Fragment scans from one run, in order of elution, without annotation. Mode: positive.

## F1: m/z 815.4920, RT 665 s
BEGIN PEAKS
150.126	46
158.963	100
191.114	51
243.936	47
263.125	47
298.971	59
301.185	61
353.238	49
362.914	52
380.169	61
382.408	49
392.949	55
441.272	49
459.326	48
476.895	48
578.869	48
589.370	54
608.867	46
775.567	59
811.534	77
812.736	91
813.505	76
END PEAKS

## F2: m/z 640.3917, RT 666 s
BEGIN PEAKS
129.992	51
133.085	69
165.007	52
199.094	51
203.063	58
215.057	64
226.948	100
270.979	57
271.156	51
283.261	52
294.953	57
299.900	51
304.978	62
311.281	63
362.929	51
368.966	51
445.212	54
469.921	58
500.814	55
505.434	58
553.301	52
603.396	51
END PEAKS

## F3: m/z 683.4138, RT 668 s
BEGIN PEAKS
132.992	49
148.105	45
158.957	46
226.948	100
228.966	58
243.117	59
297.160	58
334.960	42
362.907	47
378.870	43
397.222	44
403.243	44
479.746	44
540.886	57
556.852	57
603.304	44
613.329	95
614.344	54
663.421	45
680.487	51
681.356	47
681.482	61
END PEAKS

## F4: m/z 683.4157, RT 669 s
BEGIN PEAKS
150.123	35
158.018	44
158.960	39
226.948	100
227.958	33
243.937	36
244.161	36
259.953	37
322.189	40
331.186	34
342.194	40
352.876	36
362.928	58
396.280	39
438.499	40
558.277	34
601.244	38
605.899	50
613.320	48
614.342	47
681.366	61
681.419	41
END PEAKS

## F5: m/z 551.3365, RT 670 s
BEGIN PEAKS
68.079	20
122.091	22
155.070	20
188.069	25
199.089	20
254.282	51
282.308	22
287.143	24
326.754	22
351.047	30
375.196	23
376.362	22
387.996	22
427.175	22
464.517	43
481.255	100
492.548	48
527.991	21
548.609	36
549.316	26
549.347	28
549.388	30
END PEAKS

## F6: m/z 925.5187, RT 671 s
BEGIN PEAKS
156.103	5
197.976	5
226.950	8
255.203	5
268.978	5
362.921	12
379.209	5
437.174	5
440.946	5
467.959	6
494.562	100
495.563	37
496.578	9
508.583	10
598.254	7
636.848	5
682.292	7
683.278	14
684.284	7
685.286	6
814.878	5
921.994	10
END PEAKS

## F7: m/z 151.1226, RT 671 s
BEGIN PEAKS
88.034	20
106.064	24
120.077	18
121.087	19
134.094	52
135.103	100
136.104	42
149.028	20
END PEAKS

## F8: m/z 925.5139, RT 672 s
BEGIN PEAKS
159.971	5
219.181	6
226.948	20
243.224	5
294.933	6
362.917	14
396.848	5
432.955	6
436.436	5
442.164	5
494.563	100
495.560	41
496.562	9
508.586	8
597.244	12
631.991	5
658.297	6
683.288	17
684.295	14
685.289	8
859.523	5
922.003	8
END PEAKS

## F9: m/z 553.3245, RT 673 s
BEGIN PEAKS
147.004	7
158.965	5
265.954	4
271.078	5
347.912	4
417.223	5
442.215	8
482.263	9
497.278	100
498.279	27
499.277	5
499.321	5
500.294	4
508.534	5
539.355	5
550.615	10
550.996	6
551.354	36
551.506	4
551.630	7
551.809	7
553.330	6
END PEAKS

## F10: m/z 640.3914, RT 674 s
BEGIN PEAKS
108.078	61
151.902	65
156.078	77
158.961	88
227.144	59
230.120	61
232.093	62
232.976	70
243.125	85
299.084	59
300.994	62
308.171	74
375.202	64
414.325	65
555.223	61
555.392	91
569.314	72
573.198	64
596.844	88
637.343	100
637.382	77
638.393	78
END PEAKS

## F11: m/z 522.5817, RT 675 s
BEGIN PEAKS
122.095	25
137.112	21
184.888	34
217.107	24
253.276	22
270.311	67
271.313	22
320.861	47
342.982	24
421.071	23
442.294	26
455.308	100
456.310	40
464.528	38
465.511	25
485.301	22
491.171	29
503.297	31
519.336	21
519.395	29
519.820	24
520.578	98
END PEAKS

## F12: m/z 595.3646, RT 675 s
BEGIN PEAKS
158.956	8
217.107	9
226.951	9
282.326	8
293.245	8
307.673	10
362.919	12
389.836	14
392.055	8
456.315	8
456.815	13
497.273	21
498.280	12
509.315	12
524.005	11
525.290	12
526.304	9
538.577	17
558.541	11
593.255	8
593.312	11
595.373	100
END PEAKS

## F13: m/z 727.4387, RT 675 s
BEGIN PEAKS
151.969	54
158.959	100
216.044	62
226.942	87
242.007	48
252.868	48
253.869	51
265.972	77
336.032	49
351.889	52
353.055	61
388.842	48
430.910	48
492.322	56
524.826	56
642.318	50
669.656	57
686.433	78
707.471	54
719.850	81
724.601	56
725.444	56
END PEAKS

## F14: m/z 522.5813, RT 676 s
BEGIN PEAKS
173.156	23
184.885	24
187.929	23
252.871	24
252.947	22
268.300	23
270.313	100
270.946	22
271.310	25
320.850	26
330.832	24
335.242	22
388.845	27
424.161	20
455.309	61
476.384	23
485.274	22
506.521	29
506.723	23
519.567	32
520.305	22
520.584	72
END PEAKS

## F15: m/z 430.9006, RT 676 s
BEGIN PEAKS
90.975	8
90.994	10
158.963	12
177.112	7
182.894	7
226.949	100
227.949	13
228.955	6
236.047	7
294.927	6
294.983	7
312.295	7
316.293	7
367.174	6
411.439	5
428.243	6
428.286	7
428.731	6
429.169	8
429.222	10
429.273	14
429.378	6
END PEAKS

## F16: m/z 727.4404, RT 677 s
BEGIN PEAKS
158.963	49
184.878	52
216.979	54
226.949	60
243.931	53
252.873	51
257.214	55
268.289	57
320.990	53
322.851	57
329.234	49
366.892	52
389.856	73
488.823	48
498.886	48
503.833	48
525.811	55
612.926	61
654.498	58
685.428	87
686.434	100
705.436	51
END PEAKS

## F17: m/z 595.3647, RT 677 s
BEGIN PEAKS
142.059	22
171.059	23
184.891	23
206.169	24
226.945	29
228.940	23
254.280	23
294.930	28
362.922	24
394.238	29
456.836	36
469.238	23
510.270	26
525.286	100
538.587	32
551.302	27
553.346	23
569.313	23
592.384	23
592.422	35
593.375	31
593.457	23
END PEAKS

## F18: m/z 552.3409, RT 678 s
BEGIN PEAKS
158.969	27
209.041	21
216.916	23
226.950	26
230.979	26
254.277	23
254.306	28
265.245	22
282.288	25
299.012	26
312.308	22
440.456	29
464.516	23
482.273	38
483.306	22
484.260	25
488.800	23
492.561	21
508.538	30
519.576	26
550.341	21
550.622	100
END PEAKS

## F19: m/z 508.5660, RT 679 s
BEGIN PEAKS
214.109	36
226.945	60
241.269	34
259.104	36
265.110	33
265.956	53
272.321	33
282.313	33
302.972	33
308.876	39
335.268	39
421.207	50
437.230	74
438.233	44
439.152	59
440.165	35
441.293	100
468.180	38
469.328	53
470.327	83
506.558	82
507.046	33
END PEAKS

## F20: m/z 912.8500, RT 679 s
BEGIN PEAKS
94.885	5
226.949	11
265.958	5
298.031	5
333.939	6
430.908	5
433.741	5
458.884	5
481.534	7
494.563	100
495.568	49
496.576	5
515.860	5
565.247	4
594.239	5
608.893	5
639.312	5
659.167	5
741.879	7
806.813	5
909.556	33
910.550	13
END PEAKS

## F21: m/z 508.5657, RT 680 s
BEGIN PEAKS
158.951	41
215.049	41
219.196	41
228.230	43
246.297	44
256.318	42
257.978	47
268.296	61
306.891	57
312.926	44
381.197	70
437.229	48
438.245	46
439.238	56
441.291	100
442.297	92
453.808	67
464.234	41
469.319	58
469.357	54
470.340	63
506.570	56
END PEAKS

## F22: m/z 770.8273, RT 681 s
BEGIN PEAKS
133.973	13
158.960	54
226.948	100
227.011	13
227.959	21
265.961	22
294.934	16
362.882	15
362.922	48
363.918	13
364.928	13
401.948	17
430.912	31
469.926	18
470.940	16
498.901	58
534.253	15
566.877	40
688.487	14
692.818	14
725.519	14
768.452	16
END PEAKS

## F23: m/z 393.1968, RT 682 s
BEGIN PEAKS
158.956	98
162.816	80
214.064	98
216.927	70
219.055	70
226.949	74
229.035	76
234.120	98
261.079	88
284.715	92
323.164	84
327.199	74
347.204	72
349.187	82
391.141	72
391.184	100
END PEAKS

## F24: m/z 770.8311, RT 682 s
BEGIN PEAKS
108.078	11
158.967	35
226.948	100
232.084	11
265.961	19
294.936	19
295.937	14
300.996	13
362.930	47
397.088	14
430.918	39
494.561	22
498.897	46
499.905	21
500.927	12
566.897	37
633.827	14
634.864	26
634.894	29
702.863	22
767.926	11
768.608	12
END PEAKS

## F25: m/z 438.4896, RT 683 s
BEGIN PEAKS
149.026	44
151.027	43
185.914	46
214.262	43
215.256	44
221.814	44
242.278	64
264.939	57
269.302	42
284.291	100
300.970	47
306.900	44
311.702	58
371.155	93
372.177	48
373.253	53
388.322	50
389.932	43
394.224	46
410.275	46
435.290	70
435.442	45
END PEAKS

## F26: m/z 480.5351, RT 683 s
BEGIN PEAKS
188.072	22
213.176	33
231.087	30
232.129	26
275.111	25
278.120	29
319.122	24
371.747	21
401.342	26
421.200	29
426.420	22
437.385	21
441.293	100
442.294	17
443.450	23
462.495	25
474.827	29
477.224	22
477.287	24
478.222	28
478.271	21
478.483	32
END PEAKS

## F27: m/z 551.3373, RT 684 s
BEGIN PEAKS
111.044	47
130.992	40
141.054	42
186.087	47
197.974	49
226.246	57
282.308	90
287.144	49
292.290	48
304.144	43
362.920	47
427.427	42
481.260	100
495.847	43
503.221	41
508.447	50
509.541	42
548.571	81
548.608	42
549.298	82
549.409	42
549.506	41
END PEAKS

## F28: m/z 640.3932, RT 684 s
BEGIN PEAKS
109.079	40
140.077	64
169.095	51
170.083	50
226.953	100
227.191	44
227.960	37
265.950	43
271.117	36
286.308	37
299.039	42
312.304	39
352.818	37
360.210	39
401.932	39
541.835	36
555.390	54
557.240	38
569.302	79
570.323	51
575.382	41
576.394	38
END PEAKS

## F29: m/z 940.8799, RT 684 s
BEGIN PEAKS
158.966	10
226.951	38
265.965	24
294.930	14
309.188	11
362.921	34
430.919	27
494.563	100
495.566	28
496.575	20
497.588	11
498.906	15
498.968	10
508.577	12
519.289	11
522.594	35
566.872	12
566.882	10
634.871	10
702.878	13
771.856	13
807.963	11
END PEAKS

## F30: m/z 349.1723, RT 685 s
BEGIN PEAKS
151.089	40
219.167	31
235.093	37
243.064	34
314.197	27
347.122	57
347.166	100
347.217	59
END PEAKS

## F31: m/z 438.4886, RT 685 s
BEGIN PEAKS
120.900	77
134.996	87
187.216	64
190.241	64
233.068	62
243.051	70
253.139	79
265.958	64
315.175	100
371.162	73
383.659	77
397.243	66
406.219	89
436.339	64
436.671	91
END PEAKS

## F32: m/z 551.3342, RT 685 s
BEGIN PEAKS
158.964	35
183.105	35
226.956	36
233.996	33
243.943	40
265.951	39
266.273	33
276.116	33
345.922	36
357.320	41
381.164	35
386.080	34
452.505	41
481.259	100
482.270	55
488.440	45
495.583	34
505.307	36
507.247	42
513.443	36
518.343	36
540.341	41
END PEAKS

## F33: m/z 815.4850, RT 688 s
BEGIN PEAKS
136.110	38
154.169	36
158.954	41
200.945	72
226.948	100
362.924	61
371.164	33
379.908	33
397.186	33
430.917	66
440.814	36
456.322	34
494.557	41
495.555	37
551.234	37
567.309	36
676.860	64
679.986	37
745.471	33
747.390	36
812.592	45
813.469	37
END PEAKS

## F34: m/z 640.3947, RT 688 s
BEGIN PEAKS
107.087	44
108.079	49
136.112	47
216.924	43
226.951	100
244.978	43
255.233	46
265.961	45
280.915	42
287.144	42
311.292	49
323.088	43
356.371	46
362.926	46
435.178	43
437.869	42
445.251	41
553.292	44
563.730	46
569.318	63
574.494	41
637.478	41
END PEAKS

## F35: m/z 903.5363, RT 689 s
BEGIN PEAKS
158.962	16
226.949	94
362.925	31
430.905	37
519.258	16
520.251	23
531.237	17
559.226	17
560.245	15
566.878	25
575.262	19
591.257	73
592.258	18
593.273	22
634.859	18
661.304	40
662.306	19
702.862	24
883.548	18
884.536	26
885.539	17
901.547	100
END PEAKS

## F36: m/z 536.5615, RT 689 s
BEGIN PEAKS
114.087	23
129.984	38
130.160	22
139.037	22
158.963	28
165.163	25
197.979	26
226.946	40
265.957	71
282.308	38
284.290	100
285.290	36
312.799	24
336.913	28
404.910	22
455.174	22
469.328	27
520.527	23
520.589	42
534.333	27
534.540	24
534.587	38
END PEAKS

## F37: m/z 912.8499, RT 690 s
BEGIN PEAKS
158.962	10
222.105	6
226.948	6
247.241	7
265.954	6
320.891	6
348.970	6
430.919	13
472.366	6
488.815	6
494.411	7
494.562	100
495.571	31
496.570	11
509.569	7
522.809	7
537.271	9
537.897	6
608.879	9
741.345	6
743.454	7
809.886	6
END PEAKS

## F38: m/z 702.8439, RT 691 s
BEGIN PEAKS
158.959	42
165.098	8
203.099	11
226.821	10
226.945	81
226.983	9
227.958	16
252.877	9
271.086	8
293.306	8
362.920	51
388.857	10
401.909	8
430.909	100
431.942	8
467.784	9
469.918	8
498.895	11
566.875	16
699.443	12
700.414	13
700.484	14
END PEAKS

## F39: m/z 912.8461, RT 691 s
BEGIN PEAKS
158.959	9
218.914	7
226.946	9
233.905	7
265.956	6
272.175	6
284.265	7
300.975	7
344.956	6
362.935	7
363.941	7
366.959	6
404.910	6
430.904	12
472.894	8
494.559	100
495.564	47
505.932	7
709.059	7
775.711	7
909.829	9
910.600	10
END PEAKS

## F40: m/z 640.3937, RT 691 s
BEGIN PEAKS
108.077	65
122.092	65
165.009	66
174.946	81
197.975	62
199.054	66
237.044	69
265.956	99
268.294	62
301.143	85
406.206	75
430.904	68
469.917	78
470.910	76
546.427	75
568.290	66
569.305	100
573.326	71
591.295	91
595.502	72
608.409	72
637.156	69
END PEAKS

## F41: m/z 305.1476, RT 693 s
BEGIN PEAKS
227.091	33
227.169	36
231.128	44
275.746	35
303.182	100
END PEAKS

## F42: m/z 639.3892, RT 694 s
BEGIN PEAKS
152.010	71
160.999	64
185.121	62
200.162	57
205.124	67
217.173	62
227.004	100
266.021	93
271.226	57
287.211	58
326.349	67
402.031	62
437.309	76
497.388	58
503.060	62
558.694	66
559.292	58
569.462	80
570.420	83
597.510	64
636.242	58
637.696	59
END PEAKS

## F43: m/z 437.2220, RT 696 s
BEGIN PEAKS
125.099	78
130.043	65
151.097	71
159.040	73
165.092	100
184.965	82
263.323	71
266.099	80
271.097	65
301.322	69
305.125	89
321.039	78
322.014	64
369.408	87
370.672	67
400.483	71
411.874	75
419.484	71
434.371	91
435.438	82
END PEAKS

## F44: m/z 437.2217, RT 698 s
BEGIN PEAKS
184.981	64
227.064	57
231.050	68
231.093	77
287.283	71
299.115	66
301.094	66
303.261	87
390.699	71
393.395	70
434.464	75
435.403	59
435.452	66
435.500	100
END PEAKS

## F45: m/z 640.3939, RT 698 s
BEGIN PEAKS
108.127	35
122.155	83
169.187	33
175.119	38
198.072	50
229.054	32
258.218	31
259.188	34
266.096	47
393.391	37
397.127	37
402.136	41
434.105	32
437.368	34
562.632	32
574.802	35
576.204	33
595.779	31
595.833	32
604.197	34
638.519	100
638.711	35
END PEAKS

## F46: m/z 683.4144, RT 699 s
BEGIN PEAKS
155.143	50
159.037	78
171.213	59
184.970	49
209.133	52
227.056	100
231.063	68
245.097	50
266.090	51
294.358	48
321.022	50
346.366	58
468.527	50
516.151	58
538.187	50
546.226	51
551.235	56
613.634	63
614.630	59
652.232	53
675.799	55
679.775	49
END PEAKS

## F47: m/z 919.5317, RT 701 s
BEGIN PEAKS
477.486	76
491.479	78
495.808	38
506.509	58
507.519	37
518.487	57
519.484	34
520.525	34
534.514	41
549.515	35
562.533	42
563.534	92
564.533	41
578.568	100
591.539	53
593.558	35
604.560	33
622.579	78
651.604	33
652.590	36
901.973	35
902.985	42
END PEAKS

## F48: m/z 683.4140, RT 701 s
BEGIN PEAKS
141.158	44
150.197	47
159.046	100
172.192	54
217.182	47
227.061	51
259.201	54
296.120	52
329.398	51
332.136	46
346.059	49
363.099	53
389.033	56
455.081	46
481.506	49
613.633	76
615.259	58
620.708	53
647.498	51
679.781	85
680.785	61
681.859	56
END PEAKS

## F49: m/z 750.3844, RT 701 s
BEGIN PEAKS
159.040	14
227.060	25
266.087	8
317.359	9
359.343	7
363.094	12
364.095	8
393.376	8
431.126	7
432.105	8
678.250	7
684.596	7
694.686	8
709.725	100
710.730	35
711.721	38
712.732	20
713.205	11
713.736	11
731.154	7
747.214	16
748.203	25
END PEAKS

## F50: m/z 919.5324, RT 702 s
BEGIN PEAKS
227.060	49
452.444	30
477.491	51
491.473	41
506.509	34
507.515	47
518.482	37
519.478	39
519.522	45
521.490	49
536.498	31
549.507	42
563.533	100
564.540	53
578.569	72
579.569	51
591.541	33
604.551	47
622.578	83
651.593	48
901.985	44
902.987	34
END PEAKS

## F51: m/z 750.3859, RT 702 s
BEGIN PEAKS
135.070	9
227.057	16
339.131	7
363.104	12
494.793	11
494.818	15
652.701	9
655.639	7
683.777	16
685.810	8
693.676	12
708.089	7
709.722	100
710.724	45
711.719	72
712.729	46
713.733	8
735.036	7
746.922	8
747.210	14
747.974	13
748.198	18
END PEAKS

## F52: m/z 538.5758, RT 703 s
BEGIN PEAKS
130.048	8
159.039	7
177.204	6
201.052	7
215.188	6
227.057	24
247.888	6
266.085	35
295.083	7
334.108	7
337.087	10
402.116	10
454.003	7
473.175	7
492.731	7
515.604	9
520.852	8
521.011	6
522.824	6
535.575	10
536.586	10
536.838	100
END PEAKS

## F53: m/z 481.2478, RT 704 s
BEGIN PEAKS
142.136	46
159.038	39
192.179	58
227.060	79
277.083	35
277.272	36
441.505	100
442.508	39
450.708	35
466.654	44
478.479	28
478.547	39
478.656	40
478.721	31
479.375	39
479.476	68
END PEAKS

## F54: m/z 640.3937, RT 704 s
BEGIN PEAKS
108.132	55
163.073	55
165.087	64
218.168	65
227.067	56
261.239	69
266.090	69
273.265	59
280.747	65
295.082	56
301.132	58
324.387	64
327.294	56
371.341	59
391.384	67
402.106	56
514.668	59
569.589	64
570.584	96
571.588	56
636.821	58
637.706	100
END PEAKS

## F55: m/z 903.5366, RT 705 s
BEGIN PEAKS
159.038	15
227.058	100
363.102	27
431.118	18
492.489	25
495.792	14
499.138	14
519.489	27
520.496	42
521.501	32
547.543	13
593.569	18
606.572	43
607.578	38
635.176	18
635.258	14
661.597	14
703.213	19
771.226	21
773.810	13
886.975	14
901.970	16
END PEAKS

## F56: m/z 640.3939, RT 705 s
BEGIN PEAKS
108.134	43
108.149	38
165.095	40
186.180	52
189.175	40
199.088	53
227.061	39
266.092	45
315.326	40
317.387	38
355.379	38
371.346	43
488.449	38
508.387	52
508.558	42
555.510	41
569.574	100
571.559	46
610.639	39
637.659	49
637.706	42
638.748	70
END PEAKS

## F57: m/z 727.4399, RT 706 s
BEGIN PEAKS
109.149	50
207.154	57
227.059	89
253.020	62
255.070	46
287.340	47
321.036	45
363.095	63
403.369	45
446.542	48
501.578	49
507.553	46
526.086	53
527.191	47
560.834	45
567.165	100
591.773	70
685.183	56
685.760	55
686.757	54
707.801	57
725.821	91
END PEAKS

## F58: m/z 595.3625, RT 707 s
BEGIN PEAKS
181.180	20
198.066	23
217.202	20
227.058	70
255.184	20
266.089	30
295.082	37
321.207	20
331.326	21
363.094	20
389.032	20
413.241	20
441.014	20
444.168	20
469.488	21
492.785	24
510.515	30
525.535	100
526.534	25
558.804	20
576.625	27
593.617	43
END PEAKS

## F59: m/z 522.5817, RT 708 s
BEGIN PEAKS
184.975	70
185.068	22
217.025	27
227.055	22
269.000	22
304.323	22
315.354	23
369.279	36
369.328	28
435.417	21
456.534	23
463.520	23
463.726	22
481.854	27
483.591	22
503.784	24
506.759	23
519.837	27
520.807	71
520.840	100
521.061	22
522.580	46
END PEAKS

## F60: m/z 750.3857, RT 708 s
BEGIN PEAKS
227.056	2
693.678	7
694.676	2
695.686	3
709.721	100
710.727	45
711.722	55
712.723	22
713.720	4
747.211	3
748.208	4
END PEAKS

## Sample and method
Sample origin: Cyanobacteria
Acquired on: maXis
Preparation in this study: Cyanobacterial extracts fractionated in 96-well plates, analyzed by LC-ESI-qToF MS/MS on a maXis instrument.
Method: LC-ESI-qToF MS/MS, maXis
Data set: Cyanobacteria
MassIVE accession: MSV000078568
